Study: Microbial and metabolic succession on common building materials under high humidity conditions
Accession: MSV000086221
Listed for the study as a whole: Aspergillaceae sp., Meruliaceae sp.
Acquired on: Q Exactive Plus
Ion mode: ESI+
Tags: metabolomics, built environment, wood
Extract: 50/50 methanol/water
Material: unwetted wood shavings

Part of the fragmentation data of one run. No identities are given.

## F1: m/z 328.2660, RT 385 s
{"mz": [72.0807, 75.0260, 93.0362, 98.9840, 117.0727, 236.8758, 264.8723, 286.2191, 304.2306],
 "int": [4, 100, 5, 91, 14, 4, 4, 11, 4]}

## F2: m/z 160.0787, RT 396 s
{"mz": [56.9424, 72.9370, 74.0419, 75.0260, 92.0524, 97.9686, 113.9635, 118.0317, 127.9792, 133.0645, 136.0422, 141.9586],
 "int": [8, 14, 6, 35, 27, 23, 100, 54, 7, 11, 9, 14]}

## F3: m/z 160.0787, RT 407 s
{"mz": [56.9424, 72.9370, 74.0419, 75.0259, 92.0524, 97.9685, 113.9634, 118.0316, 127.9790, 133.0646, 136.0421, 141.9583],
 "int": [8, 13, 6, 36, 28, 23, 100, 51, 6, 10, 9, 11]}

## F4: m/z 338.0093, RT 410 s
{"mz": [149.0594, 195.9816, 208.9535, 220.9888, 221.9960, 223.0050, 223.9765, 238.9995, 240.0076, 248.9848, 251.0002, 253.0161, 265.9865, 266.9922, 269.0098, 283.9968, 297.0057],
 "int": [27, 8, 9, 4, 17, 19, 12, 31, 17, 12, 4, 12, 100, 54, 48, 15, 10]}

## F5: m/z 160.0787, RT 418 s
{"mz": [56.9424, 72.9370, 74.0420, 75.0260, 92.0525, 93.0366, 97.9686, 113.9635, 117.0715, 118.0317, 127.9792, 133.0646, 136.0422, 141.9585],
 "int": [9, 15, 11, 54, 44, 5, 28, 100, 4, 82, 8, 14, 15, 12]}

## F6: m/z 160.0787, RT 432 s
{"mz": [56.9424, 72.9370, 74.0419, 75.0260, 92.0525, 93.0364, 97.9686, 113.9635, 114.0913, 117.0718, 118.0317, 119.0306, 127.9793, 133.0646, 136.0423, 141.9583],
 "int": [8, 13, 11, 63, 48, 5, 22, 97, 4, 4, 100, 5, 6, 14, 18, 10]}

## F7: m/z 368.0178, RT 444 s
{"mz": [137.0591, 149.0590, 155.0703, 179.0700, 211.0056, 238.9637, 248.0137, 250.9994, 252.0073, 253.0140, 253.9876, 254.9939, 268.0041, 269.0105, 270.0176, 278.9941, 280.9754, 283.0269, 295.9971, 297.0029, 299.0200, 327.0140],
 "int": [23, 5, 5, 57, 6, 20, 5, 5, 91, 23, 24, 17, 17, 62, 6, 12, 15, 14, 100, 58, 56, 6]}

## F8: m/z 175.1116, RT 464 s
{"mz": [55.9346, 75.0260, 96.9609, 113.9636, 114.9714, 117.9346, 118.0317, 128.9506, 135.9452, 149.0232, 150.0267],
 "int": [5, 17, 19, 6, 6, 9, 20, 22, 5, 100, 7]}

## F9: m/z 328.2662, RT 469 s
{"mz": [75.0260, 89.0412, 93.0365, 98.9841, 117.0729, 151.0387, 286.2186],
 "int": [100, 4, 4, 98, 11, 14, 11]}

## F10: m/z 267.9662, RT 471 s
{"mz": [50.9973, 59.0492, 90.9277, 98.9839, 151.0380, 151.9939, 161.0597, 161.0965, 167.0316, 177.0554, 177.0910, 179.0686, 181.0474, 193.0493, 195.1014, 207.0652, 209.0808],
 "int": [5, 11, 7, 47, 8, 6, 6, 6, 6, 21, 59, 6, 6, 6, 100, 8, 6]}

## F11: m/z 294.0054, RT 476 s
{"mz": [115.0389, 129.0180, 151.0388, 157.0493],
 "int": [21, 21, 6, 100]}

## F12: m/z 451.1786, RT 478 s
{"mz": [137.0595, 149.0593, 151.0390, 167.0700, 181.0497, 181.0850, 191.0708, 211.0757, 225.0923, 267.1015, 285.1114],
 "int": [100, 7, 4, 12, 6, 12, 4, 5, 5, 6, 15]}

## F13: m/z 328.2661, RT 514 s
{"mz": [75.0260, 93.0366, 98.9841, 117.0732, 137.0597, 151.0741, 162.0669, 286.2185, 297.0774],
 "int": [97, 7, 100, 9, 20, 4, 14, 15, 11]}

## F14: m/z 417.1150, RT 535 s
{"mz": [79.9183, 115.9650, 123.0440, 131.0492, 137.0596, 138.0635, 151.0391, 151.0747, 160.8609, 167.0701, 181.0492, 185.1440, 191.0701, 217.0868, 220.0344, 220.0697, 243.1009, 253.0868, 273.1125, 274.1158, 316.1295, 417.1145],
 "int": [4, 4, 5, 5, 29, 7, 7, 19, 5, 58, 20, 5, 7, 8, 17, 7, 6, 6, 6, 11, 100, 21]}

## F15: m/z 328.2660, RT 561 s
{"mz": [75.0260, 93.0368, 98.9840, 117.0727, 131.0492, 133.0649, 137.0594, 138.0630, 151.0386, 163.0753, 233.0363, 286.2202, 304.2303],
 "int": [100, 6, 86, 6, 6, 8, 32, 6, 5, 6, 4, 6, 5]}

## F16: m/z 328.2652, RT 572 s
{"mz": [75.0260, 81.0698, 93.0365, 93.0697, 95.0491, 98.9840, 117.0727, 123.0803, 137.0595, 151.0389, 162.0673, 235.7627, 238.1454, 267.1027, 283.0953, 286.2190, 297.0757],
 "int": [100, 4, 4, 4, 4, 94, 7, 4, 24, 7, 7, 5, 4, 5, 5, 8, 21]}

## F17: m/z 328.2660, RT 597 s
{"mz": [75.0259, 98.9840, 117.0728, 137.0595, 191.0702, 277.0852, 278.0912, 283.0963, 286.2197, 304.2304, 311.0896],
 "int": [100, 42, 13, 28, 5, 5, 4, 9, 12, 4, 4]}

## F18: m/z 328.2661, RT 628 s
{"mz": [75.0260, 89.0418, 93.0365, 93.0699, 98.9841, 117.0730, 286.2187, 304.2300],
 "int": [100, 5, 8, 4, 61, 14, 16, 8]}

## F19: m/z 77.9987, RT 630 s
{"mz": [55.7403, 61.0108, 63.9978, 66.2923, 68.6466],
 "int": [6, 34, 100, 6, 7]}

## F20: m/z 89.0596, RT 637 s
{"mz": [53.0774, 61.0285, 70.0649, 72.0441],
 "int": [14, 65, 43, 100]}

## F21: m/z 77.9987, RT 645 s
{"mz": [58.1889, 61.0107, 62.6865, 63.9978],
 "int": [6, 40, 7, 100]}

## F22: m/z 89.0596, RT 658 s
{"mz": [61.0283, 70.0648, 72.0443, 72.0805],
 "int": [29, 38, 100, 23]}

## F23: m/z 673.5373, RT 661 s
{"mz": [75.0260, 93.0362, 117.0729, 286.2193, 304.2296, 328.2668],
 "int": [100, 7, 34, 24, 8, 8]}

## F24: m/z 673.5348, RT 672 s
{"mz": [75.0260, 93.0364, 117.0728, 286.2189, 304.2299, 328.2654],
 "int": [100, 6, 33, 19, 9, 10]}

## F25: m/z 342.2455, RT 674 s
{"mz": [75.0260, 93.0365, 105.0332, 109.1003, 117.0725, 163.0751, 301.1406, 302.1438],
 "int": [100, 7, 21, 4, 14, 27, 65, 5]}

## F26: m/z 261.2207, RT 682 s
{"mz": [72.9371, 74.9012, 75.0260, 93.0370, 113.9639, 147.1438, 189.0012, 225.0106, 234.0937, 236.8508, 258.1522],
 "int": [5, 6, 100, 6, 14, 6, 8, 6, 9, 6, 15]}

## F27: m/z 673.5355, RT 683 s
{"mz": [75.0260, 93.0365, 117.0728, 286.2190, 304.2301, 328.2650],
 "int": [100, 8, 31, 20, 8, 9]}

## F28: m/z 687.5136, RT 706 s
{"mz": [75.0260, 117.0726, 226.1788, 286.2195, 342.2490],
 "int": [100, 30, 4, 12, 4]}

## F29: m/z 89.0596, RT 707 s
{"mz": [64.0576, 70.0651, 72.0442, 83.9849],
 "int": [46, 100, 63, 45]}

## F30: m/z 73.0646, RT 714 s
{"mz": [52.6968, 73.0647],
 "int": [17, 100]}
